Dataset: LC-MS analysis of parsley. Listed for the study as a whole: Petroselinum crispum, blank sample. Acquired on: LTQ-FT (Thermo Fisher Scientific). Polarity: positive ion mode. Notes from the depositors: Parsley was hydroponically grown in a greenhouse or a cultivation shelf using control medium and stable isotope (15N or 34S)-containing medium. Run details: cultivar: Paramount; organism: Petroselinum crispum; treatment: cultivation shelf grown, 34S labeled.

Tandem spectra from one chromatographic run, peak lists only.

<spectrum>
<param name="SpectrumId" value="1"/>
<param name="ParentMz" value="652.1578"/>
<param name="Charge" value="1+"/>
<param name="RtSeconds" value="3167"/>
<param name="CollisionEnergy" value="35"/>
<mass_to_charge>271.0764 272.1524 433.1183 519.1754 520.1213 565.1212</mass_to_charge>
<RelativeIntensity>100 14 4 66 14 6</RelativeIntensity>
</spectrum>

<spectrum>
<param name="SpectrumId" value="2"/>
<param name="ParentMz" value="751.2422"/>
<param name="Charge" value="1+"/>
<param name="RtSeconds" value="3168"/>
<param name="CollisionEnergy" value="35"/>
<mass_to_charge>258.0472 271.0842 286.1710 301.1078 463.1953 519.1982 589.2754</mass_to_charge>
<RelativeIntensity>7 24 9 100 44 19 13</RelativeIntensity>
</spectrum>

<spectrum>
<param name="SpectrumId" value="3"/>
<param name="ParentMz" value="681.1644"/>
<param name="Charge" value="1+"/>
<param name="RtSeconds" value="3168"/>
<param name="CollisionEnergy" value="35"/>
<mass_to_charge>286.1819 301.1313 463.1640 549.1483 595.2379</mass_to_charge>
<RelativeIntensity>11 100 5 51 7</RelativeIntensity>
</spectrum>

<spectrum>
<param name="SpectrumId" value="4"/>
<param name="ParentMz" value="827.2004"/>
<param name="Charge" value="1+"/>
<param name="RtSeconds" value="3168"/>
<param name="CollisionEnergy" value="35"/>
<mass_to_charge>271.0887 286.0682 291.2519 301.1602 313.1003 433.1310 463.2274 519.0954 549.2541 579.1105 808.4046 809.3116</mass_to_charge>
<RelativeIntensity>100 7 5 37 5 4 4 96 51 22 5 10</RelativeIntensity>
</spectrum>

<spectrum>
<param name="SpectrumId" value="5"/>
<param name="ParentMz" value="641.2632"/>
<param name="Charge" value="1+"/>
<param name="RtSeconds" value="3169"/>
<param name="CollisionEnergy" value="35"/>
<mass_to_charge>302.1722 303.2837 305.2617 314.0667 339.1183 392.7131 416.3643 429.3120 453.3843 456.3569 461.3250 465.4026 479.1560 506.7315 508.1602 509.1186 520.9221 540.4046 553.0756 555.2967 568.4083 569.2684 577.6129 579.4054 583.5446 590.2853 595.2250 596.7238 597.6161 601.7297 604.5032 608.4265 609.3557 622.4169 623.3807 631.7505</mass_to_charge>
<RelativeIntensity>22 31 20 10 44 16 15 12 10 11 14 34 13 15 46 18 12 12 16 18 17 19 10 17 14 12 11 23 30 12 11 18 32 42 100 27</RelativeIntensity>
</spectrum>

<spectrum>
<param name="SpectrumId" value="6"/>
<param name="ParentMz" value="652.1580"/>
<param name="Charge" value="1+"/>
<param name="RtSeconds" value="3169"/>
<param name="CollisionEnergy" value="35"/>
<mass_to_charge>271.1080 272.0981 433.0775 519.1749 520.1774 565.1420</mass_to_charge>
<RelativeIntensity>100 13 4 61 13 6</RelativeIntensity>
</spectrum>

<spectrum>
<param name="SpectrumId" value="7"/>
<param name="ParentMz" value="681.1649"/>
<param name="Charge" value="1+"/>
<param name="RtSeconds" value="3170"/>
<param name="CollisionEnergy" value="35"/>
<mass_to_charge>286.1161 301.1099 463.1732 549.1843 595.2313</mass_to_charge>
<RelativeIntensity>11 100 5 54 6</RelativeIntensity>
</spectrum>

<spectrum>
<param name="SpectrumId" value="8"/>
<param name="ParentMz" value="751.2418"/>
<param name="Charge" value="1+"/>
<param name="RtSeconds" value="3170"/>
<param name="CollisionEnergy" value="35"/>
<mass_to_charge>258.1895 271.1074 286.0623 301.1903 463.1759 519.2465 589.3187</mass_to_charge>
<RelativeIntensity>6 30 12 100 45 30 11</RelativeIntensity>
</spectrum>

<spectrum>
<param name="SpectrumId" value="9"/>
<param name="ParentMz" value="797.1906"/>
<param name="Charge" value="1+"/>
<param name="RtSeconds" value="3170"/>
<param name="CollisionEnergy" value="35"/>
<mass_to_charge>271.0679 433.0902 475.1592 519.2435 549.2214</mass_to_charge>
<RelativeIntensity>73 4 4 100 8</RelativeIntensity>
</spectrum>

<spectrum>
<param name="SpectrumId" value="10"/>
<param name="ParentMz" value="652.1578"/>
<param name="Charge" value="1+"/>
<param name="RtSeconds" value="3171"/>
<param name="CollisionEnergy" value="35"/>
<mass_to_charge>271.0794 272.0125 433.1079 519.1631 520.1967 565.1426</mass_to_charge>
<RelativeIntensity>100 14 4 64 13 6</RelativeIntensity>
</spectrum>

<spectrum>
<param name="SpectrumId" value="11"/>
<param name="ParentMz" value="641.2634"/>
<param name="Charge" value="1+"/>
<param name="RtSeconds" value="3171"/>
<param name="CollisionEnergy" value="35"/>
<mass_to_charge>269.3252 303.0074 366.9563 375.1883 395.3548 425.3286 426.5062 464.8484 465.5543 472.4121 475.8629 476.6513 481.5530 508.3246 523.0703 534.6430 543.5021 553.7822 555.3682 579.2071 580.4022 581.3724 594.2752 595.4641 597.3787 605.2155 608.4111 609.2888 613.4496 616.0723 618.3716 621.1658 622.3514 623.2529 624.2190 626.3856</mass_to_charge>
<RelativeIntensity>9 36 9 21 8 9 10 29 36 10 14 10 14 15 11 8 9 10 24 8 11 10 8 27 33 22 9 40 15 9 14 8 59 100 22 9</RelativeIntensity>
</spectrum>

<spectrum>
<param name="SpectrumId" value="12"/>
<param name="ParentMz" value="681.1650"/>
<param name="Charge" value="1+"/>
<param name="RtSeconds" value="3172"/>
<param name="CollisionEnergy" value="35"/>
<mass_to_charge>286.1822 301.1147 463.1058 505.2354 548.5646 549.2609 595.1129</mass_to_charge>
<RelativeIntensity>9 100 5 4 5 45 6</RelativeIntensity>
</spectrum>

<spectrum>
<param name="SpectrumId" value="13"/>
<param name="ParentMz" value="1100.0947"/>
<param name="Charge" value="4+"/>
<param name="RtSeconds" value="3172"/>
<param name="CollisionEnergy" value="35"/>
<mass_to_charge>563.4743 564.3934 691.7284 785.4393 818.1222 824.6908 879.2385 895.6196 911.8229 917.2748 966.5134 980.4563 982.7402 983.5546 1015.4193 1053.4076 1072.6603 1132.9009 1139.1855 1162.3263 1168.2075 1185.6719 1192.0912 1227.2986 1228.0499 1235.5490 1236.2700 1239.7941 1278.1550 1279.0759 1327.4781 1328.2640 1364.9697 1365.9558 1407.4532 1408.4344</mass_to_charge>
<RelativeIntensity>10 12 22 16 7 11 11 20 10 8 36 12 31 17 40 32 56 100 33 8 60 57 23 52 17 11 73 9 36 60 48 58 22 68 19 43</RelativeIntensity>
</spectrum>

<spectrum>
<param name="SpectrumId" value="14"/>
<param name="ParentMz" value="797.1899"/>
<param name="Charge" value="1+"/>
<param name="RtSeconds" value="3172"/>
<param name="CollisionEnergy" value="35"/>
<mass_to_charge>261.1285 271.1343 403.2490 433.0590 519.1675 549.1566 778.4965</mass_to_charge>
<RelativeIntensity>5 78 4 5 100 10 5</RelativeIntensity>
</spectrum>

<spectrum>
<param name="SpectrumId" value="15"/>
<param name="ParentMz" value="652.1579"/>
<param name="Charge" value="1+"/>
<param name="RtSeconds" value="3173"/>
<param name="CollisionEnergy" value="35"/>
<mass_to_charge>271.0694 272.0649 519.1625 520.2149 565.1708</mass_to_charge>
<RelativeIntensity>100 14 63 14 4</RelativeIntensity>
</spectrum>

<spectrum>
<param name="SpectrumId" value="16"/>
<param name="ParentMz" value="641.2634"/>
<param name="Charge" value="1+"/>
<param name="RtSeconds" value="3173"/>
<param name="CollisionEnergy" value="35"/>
<mass_to_charge>303.0936 305.1512 315.1956 339.1663 340.0919 359.1938 391.1818 417.1369 429.1287 433.3765 465.2249 472.7655 479.0954 506.1923 507.2999 517.0927 533.0989 535.5064 575.0781 579.5941 580.2336 584.5620 588.2624 590.7568 594.8608 597.1708 597.8904 603.1517 604.4814 605.3203 608.4879 609.3235 613.3638 622.5616 623.3250 632.1365</mass_to_charge>
<RelativeIntensity>17 8 12 33 10 9 8 13 9 9 26 13 13 18 17 12 8 8 14 19 11 10 11 11 16 15 11 9 13 27 11 21 8 29 100 14</RelativeIntensity>
</spectrum>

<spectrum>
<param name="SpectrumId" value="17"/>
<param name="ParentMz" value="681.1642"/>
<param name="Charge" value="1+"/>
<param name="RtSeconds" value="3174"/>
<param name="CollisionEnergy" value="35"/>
<mass_to_charge>286.2010 301.1152 463.1475 548.6341 549.2892 595.1130</mass_to_charge>
<RelativeIntensity>11 100 6 6 49 8</RelativeIntensity>
</spectrum>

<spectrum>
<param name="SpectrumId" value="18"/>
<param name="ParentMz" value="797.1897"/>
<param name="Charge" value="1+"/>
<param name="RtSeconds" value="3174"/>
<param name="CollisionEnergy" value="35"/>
<mass_to_charge>261.0858 271.0872 313.1247 403.1755 519.2476 549.2359 778.1602 779.2236</mass_to_charge>
<RelativeIntensity>4 78 5 5 100 15 6 8</RelativeIntensity>
</spectrum>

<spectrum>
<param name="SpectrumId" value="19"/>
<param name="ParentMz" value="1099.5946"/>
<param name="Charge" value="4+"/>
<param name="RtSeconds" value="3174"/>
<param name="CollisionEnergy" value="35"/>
<mass_to_charge>563.4277 691.5872 761.7204 786.0947 818.4408 824.3027 895.6573 903.3470 938.9583 966.3934 967.0865 980.9535 982.7552 983.8220 1015.6067 1053.3643 1057.8376 1072.4041 1133.1205 1139.1638 1139.9264 1162.2882 1167.9406 1168.5686 1185.7043 1191.5776 1227.2172 1228.1084 1235.6958 1236.4359 1278.8232 1327.8727 1365.1436 1365.7894 1407.7399 1408.5067</mass_to_charge>
<RelativeIntensity>16 7 8 5 9 21 13 7 8 9 12 8 27 7 38 46 10 47 68 31 8 26 71 9 45 21 37 6 22 15 100 68 45 86 17 81</RelativeIntensity>
</spectrum>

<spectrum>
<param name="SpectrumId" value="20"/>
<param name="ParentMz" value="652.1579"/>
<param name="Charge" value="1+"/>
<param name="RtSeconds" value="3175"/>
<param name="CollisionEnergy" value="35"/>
<mass_to_charge>271.1046 272.1781 433.0443 519.1771 520.1773 565.1098</mass_to_charge>
<RelativeIntensity>100 12 5 61 14 6</RelativeIntensity>
</spectrum>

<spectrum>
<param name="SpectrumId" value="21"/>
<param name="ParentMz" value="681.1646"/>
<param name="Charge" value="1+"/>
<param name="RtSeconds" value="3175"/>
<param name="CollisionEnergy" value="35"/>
<mass_to_charge>286.1558 301.1075 463.1295 549.1479 595.1444</mass_to_charge>
<RelativeIntensity>11 100 6 51 8</RelativeIntensity>
</spectrum>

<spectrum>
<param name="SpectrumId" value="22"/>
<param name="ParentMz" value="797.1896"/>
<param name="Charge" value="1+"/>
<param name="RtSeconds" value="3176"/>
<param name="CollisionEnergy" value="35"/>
<mass_to_charge>271.0941 313.2224 403.2072 519.1169 549.2272 779.2357</mass_to_charge>
<RelativeIntensity>97 4 6 100 16 7</RelativeIntensity>
</spectrum>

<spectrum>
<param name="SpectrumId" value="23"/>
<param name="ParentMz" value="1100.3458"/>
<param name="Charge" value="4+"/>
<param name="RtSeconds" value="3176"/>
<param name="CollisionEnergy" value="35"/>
<mass_to_charge>563.4736 691.6315 818.5728 824.4808 895.6251 966.4116 982.6561 1015.7809 1052.9325 1053.6144 1057.0789 1072.2832 1132.9802 1133.8638 1139.0011 1162.0665 1167.9836 1168.8195 1177.4637 1185.7467 1191.5284 1192.2416 1227.0898 1227.9583 1236.1061 1239.7897 1278.7555 1327.6575 1365.5065 1408.0779 1408.7703</mass_to_charge>
<RelativeIntensity>9 8 8 13 14 11 26 22 9 29 7 23 73 9 27 12 60 7 4 36 18 10 25 6 47 7 76 50 100 55 8</RelativeIntensity>
</spectrum>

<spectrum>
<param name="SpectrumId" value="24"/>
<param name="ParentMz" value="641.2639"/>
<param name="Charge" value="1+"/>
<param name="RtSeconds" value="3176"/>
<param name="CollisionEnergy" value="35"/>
<mass_to_charge>303.2769 315.2180 335.1777 339.1678 341.3653 409.4063 417.1779 432.7401 444.2905 459.2947 465.3673 476.4985 477.5554 479.2589 492.5547 506.1015 507.0390 508.4575 520.4437 521.1550 526.6207 553.1132 561.3837 562.3843 597.5154 604.2820 605.2991 607.2076 607.9309 609.4229 611.3535 613.4891 614.4399 622.4693 623.3531 631.5102</mass_to_charge>
<RelativeIntensity>68 16 21 40 20 16 21 40 17 16 52 27 27 28 22 16 19 18 18 18 19 34 36 23 81 17 59 20 30 60 22 23 30 90 100 43</RelativeIntensity>
</spectrum>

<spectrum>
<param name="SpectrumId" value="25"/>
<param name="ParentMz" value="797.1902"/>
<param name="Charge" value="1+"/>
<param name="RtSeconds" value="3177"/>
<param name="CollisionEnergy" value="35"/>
<mass_to_charge>271.0581 403.2137 519.1423 549.2249 778.6874</mass_to_charge>
<RelativeIntensity>100 6 89 18 6</RelativeIntensity>
</spectrum>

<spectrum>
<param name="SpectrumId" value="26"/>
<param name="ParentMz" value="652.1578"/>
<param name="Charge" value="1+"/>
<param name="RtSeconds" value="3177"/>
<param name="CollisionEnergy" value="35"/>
<mass_to_charge>271.1068 272.0859 433.1171 519.1539 520.1557 565.1049</mass_to_charge>
<RelativeIntensity>100 12 4 65 14 6</RelativeIntensity>
</spectrum>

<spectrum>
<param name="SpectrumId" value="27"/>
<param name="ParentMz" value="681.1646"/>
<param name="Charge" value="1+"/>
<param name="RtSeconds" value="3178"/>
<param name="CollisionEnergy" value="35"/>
<mass_to_charge>286.0528 301.1462 463.2173 549.2138 595.1420</mass_to_charge>
<RelativeIntensity>9 100 5 50 4</RelativeIntensity>
</spectrum>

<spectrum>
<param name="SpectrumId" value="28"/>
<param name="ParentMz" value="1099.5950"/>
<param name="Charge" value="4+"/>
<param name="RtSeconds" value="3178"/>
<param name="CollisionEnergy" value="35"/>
<mass_to_charge>563.6542 691.6327 824.4070 893.6063 895.4104 917.7080 966.2911 981.8954 982.7937 988.4225 1015.3079 1044.0261 1053.2113 1072.0775 1072.8234 1132.8750 1134.0642 1138.7845 1162.1282 1167.8143 1168.5068 1185.3433 1186.1633 1191.4604 1192.1836 1226.8508 1235.8307 1278.3578 1279.1864 1327.4807 1328.2909 1365.0518 1365.7701 1407.7963 1408.6793 1607.5902</mass_to_charge>
<RelativeIntensity>12 8 18 6 14 10 15 6 15 9 19 7 36 11 7 100 9 33 6 43 23 42 18 15 10 18 49 58 37 44 19 71 37 72 9 7</RelativeIntensity>
</spectrum>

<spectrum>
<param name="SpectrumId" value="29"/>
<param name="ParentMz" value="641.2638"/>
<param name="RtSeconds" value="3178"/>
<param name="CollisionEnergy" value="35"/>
<mass_to_charge>266.2978 304.2156 339.2082 345.2457 349.0667 386.4247 456.4535 464.6830 465.4703 476.2808 479.2432 507.2015 509.2776 519.2883 527.1765 536.8870 540.2919 569.0448 579.3096 581.4714 583.5529 585.8508 590.9329 594.6403 595.5225 597.3527 605.1948 607.5978 609.2513 610.1924 613.3174 616.3015 622.4495 623.3515 624.4540 632.6373</mass_to_charge>
<RelativeIntensity>10 10 19 12 13 10 10 16 41 11 10 29 11 18 42 22 15 10 34 14 10 21 17 21 12 35 31 17 41 13 12 11 77 100 11 18</RelativeIntensity>
</spectrum>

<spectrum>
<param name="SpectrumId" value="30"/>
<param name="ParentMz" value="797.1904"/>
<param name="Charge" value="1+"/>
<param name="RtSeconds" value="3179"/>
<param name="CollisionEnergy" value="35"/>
<mass_to_charge>261.0888 271.0779 403.2507 519.1412 549.1741 779.3365</mass_to_charge>
<RelativeIntensity>7 100 4 90 22 7</RelativeIntensity>
</spectrum>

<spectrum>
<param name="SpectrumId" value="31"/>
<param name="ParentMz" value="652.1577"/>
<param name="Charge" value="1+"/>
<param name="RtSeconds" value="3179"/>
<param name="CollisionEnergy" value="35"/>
<mass_to_charge>271.1095 272.1068 433.1082 519.1763 520.2098 565.0891</mass_to_charge>
<RelativeIntensity>100 13 5 63 12 6</RelativeIntensity>
</spectrum>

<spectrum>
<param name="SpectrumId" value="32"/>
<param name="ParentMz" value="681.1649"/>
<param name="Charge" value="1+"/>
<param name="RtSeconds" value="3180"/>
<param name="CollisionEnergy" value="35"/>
<mass_to_charge>286.1519 301.1334 463.1644 549.1407 595.2032</mass_to_charge>
<RelativeIntensity>9 100 5 54 7</RelativeIntensity>
</spectrum>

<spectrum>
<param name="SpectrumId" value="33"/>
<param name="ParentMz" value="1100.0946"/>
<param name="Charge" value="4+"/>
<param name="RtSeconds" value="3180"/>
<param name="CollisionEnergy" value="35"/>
<mass_to_charge>563.3407 818.5786 824.4314 895.6904 911.5386 966.6912 982.7745 983.6816 988.1896 1015.8408 1053.3898 1072.3619 1073.1458 1133.1178 1139.2367 1149.8970 1161.6853 1167.6639 1168.3010 1169.4797 1177.5815 1185.7736 1191.8661 1218.3961 1226.8413 1235.8134 1278.1323 1278.8938 1327.6798 1355.7965 1365.0369 1365.7865 1407.8922 1408.6251 1436.8005 1449.5880</mass_to_charge>
<RelativeIntensity>8 12 14 15 8 10 23 7 8 12 83 18 11 61 9 7 9 38 51 8 17 61 21 8 15 33 63 100 31 7 67 81 25 79 8 8</RelativeIntensity>
</spectrum>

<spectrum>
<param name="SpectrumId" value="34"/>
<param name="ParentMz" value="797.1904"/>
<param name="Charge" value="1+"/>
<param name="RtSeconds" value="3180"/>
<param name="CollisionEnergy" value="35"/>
<mass_to_charge>261.1940 271.0966 272.0901 403.2174 519.1583 520.2522 549.1469 550.2011 779.6546</mass_to_charge>
<RelativeIntensity>5 100 27 5 76 38 20 12 5</RelativeIntensity>
</spectrum>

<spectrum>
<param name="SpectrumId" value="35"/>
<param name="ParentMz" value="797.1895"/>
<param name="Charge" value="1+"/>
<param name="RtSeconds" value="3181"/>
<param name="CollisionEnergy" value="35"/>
<mass_to_charge>261.1756 271.0821 313.2603 403.1900 519.2133 549.1675 779.3211</mass_to_charge>
<RelativeIntensity>5 100 5 5 98 21 8</RelativeIntensity>
</spectrum>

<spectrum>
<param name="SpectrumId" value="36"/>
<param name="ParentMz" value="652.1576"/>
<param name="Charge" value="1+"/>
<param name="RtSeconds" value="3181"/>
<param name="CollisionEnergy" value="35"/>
<mass_to_charge>271.1125 272.0958 433.1586 519.1553 520.2507 565.1075</mass_to_charge>
<RelativeIntensity>100 14 4 59 14 5</RelativeIntensity>
</spectrum>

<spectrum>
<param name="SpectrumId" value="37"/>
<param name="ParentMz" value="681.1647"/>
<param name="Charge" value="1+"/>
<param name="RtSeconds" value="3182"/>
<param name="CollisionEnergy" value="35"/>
<mass_to_charge>286.0999 301.0751 463.1697 549.1845 595.1498</mass_to_charge>
<RelativeIntensity>9 100 5 52 6</RelativeIntensity>
</spectrum>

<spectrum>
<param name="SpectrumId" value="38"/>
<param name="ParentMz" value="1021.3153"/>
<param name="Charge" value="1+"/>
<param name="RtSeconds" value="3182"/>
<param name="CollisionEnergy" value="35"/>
<mass_to_charge>519.2145 727.3274 813.3971 939.2213 957.3435 975.1986</mass_to_charge>
<RelativeIntensity>40 6 8 17 24 100</RelativeIntensity>
</spectrum>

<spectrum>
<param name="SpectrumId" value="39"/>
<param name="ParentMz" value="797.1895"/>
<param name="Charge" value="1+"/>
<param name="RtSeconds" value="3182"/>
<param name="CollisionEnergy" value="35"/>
<mass_to_charge>261.1761 271.0680 272.0864 403.1874 519.1190 520.2370 549.2043 550.1287 779.4240 780.4542</mass_to_charge>
<RelativeIntensity>8 100 31 5 93 49 17 14 10 9</RelativeIntensity>
</spectrum>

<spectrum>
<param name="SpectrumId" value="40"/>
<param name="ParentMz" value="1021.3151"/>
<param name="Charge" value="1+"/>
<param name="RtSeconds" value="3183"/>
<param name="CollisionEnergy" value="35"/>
<mass_to_charge>519.1965 691.3391 709.3202 727.2500 813.1934 939.2150 957.2903 975.2272</mass_to_charge>
<RelativeIntensity>36 5 5 8 5 22 23 100</RelativeIntensity>
</spectrum>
